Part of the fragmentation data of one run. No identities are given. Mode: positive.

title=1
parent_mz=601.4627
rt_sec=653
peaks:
* 601.4642: 100%
* 598.3962: 26%
* 598.8985: 24%
* 599.3980: 17%
* 599.9001: 7%
* 165.0530: 2%
$$$$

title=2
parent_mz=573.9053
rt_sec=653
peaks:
* 133.0841: 100%
* 177.1110: 58%
* 166.0882: 40%
* 571.4205: 37%
* 144.0764: 35%
* 178.1124: 33%
* 188.0964: 31%
* 102.0663: 30%
* 569.3118: 24%
* 333.1845: 24%
* 377.2164: 23%
* 265.1650: 23%
* 131.0694: 21%
* 221.1376: 18%
* 155.0983: 17%
* 375.2002: 17%
* 421.2320: 17%
* 146.0920: 16%
$$$$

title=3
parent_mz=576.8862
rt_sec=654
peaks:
* 576.8843: 100%
* 144.0752: 7%
* 166.0854: 7%
* 133.0839: 7%
* 177.1096: 6%
* 188.1018: 6%
* 221.1369: 4%
* 421.2437: 4%
* 210.1174: 4%
* 377.2186: 4%
* 334.1828: 3%
$$$$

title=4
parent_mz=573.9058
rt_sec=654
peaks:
* 133.0841: 100%
* 177.1113: 58%
* 166.0874: 57%
* 144.0752: 48%
* 377.2119: 42%
* 188.1010: 28%
* 333.1867: 27%
* 571.4180: 24%
* 507.2773: 22%
* 569.3096: 20%
* 421.2440: 19%
* 289.1597: 19%
* 178.1104: 18%
* 525.2855: 16%
* 265.1599: 16%
* 419.2242: 15%
* 465.2764: 15%
* 287.1451: 14%
* 543.3913: 13%
$$$$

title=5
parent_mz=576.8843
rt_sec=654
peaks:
* 576.8828: 100%
* 177.1115: 12%
* 133.0843: 9%
* 144.0756: 8%
* 333.1916: 7%
* 166.0892: 6%
$$$$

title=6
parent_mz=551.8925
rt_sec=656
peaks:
* 133.0839: 100%
* 144.0758: 85%
* 177.1096: 77%
* 188.0997: 41%
* 525.2867: 35%
* 421.2386: 28%
* 166.0910: 25%
* 377.2130: 25%
* 443.2949: 23%
* 419.2125: 22%
* 221.1381: 22%
* 289.1646: 21%
* 375.1908: 19%
$$$$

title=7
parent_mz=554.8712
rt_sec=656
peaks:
* 554.8730: 100%
* 133.0851: 8%
* 144.0748: 6%
* 177.1102: 5%
* 377.2084: 5%
$$$$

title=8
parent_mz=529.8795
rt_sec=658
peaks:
* 133.0841: 100%
* 525.2853: 91%
* 177.1128: 84%
* 144.0746: 60%
* 188.1018: 48%
* 481.2681: 48%
* 377.2052: 47%
* 375.2005: 42%
* 333.1857: 41%
* 166.0879: 32%
* 437.2354: 32%
* 221.1359: 32%
$$$$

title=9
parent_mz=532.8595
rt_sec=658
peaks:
* 532.8579: 100%
* 144.0774: 19%
* 377.2097: 15%
* 133.0858: 12%
* 525.2834: 10%
* 221.1356: 9%
* 177.1095: 9%
* 421.2399: 8%
$$$$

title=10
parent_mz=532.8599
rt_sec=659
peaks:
* 532.8599: 100%
* 144.0751: 36%
* 133.0859: 20%
* 525.2819: 20%
* 166.0874: 16%
* 481.2599: 14%
$$$$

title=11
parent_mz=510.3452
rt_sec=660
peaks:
* 510.3425: 100%
* 177.1135: 11%
* 144.0737: 9%
* 188.0998: 7%
* 481.2614: 6%
* 133.0841: 6%
* 421.2359: 6%
* 166.0914: 6%
* 419.2184: 6%
$$$$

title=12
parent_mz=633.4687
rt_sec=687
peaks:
* 633.4691: 100%
* 632.4343: 5%
$$$$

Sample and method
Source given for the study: Homo sapiens
Mass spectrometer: maXis
This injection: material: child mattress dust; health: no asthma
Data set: Mattress Dust
MassIVE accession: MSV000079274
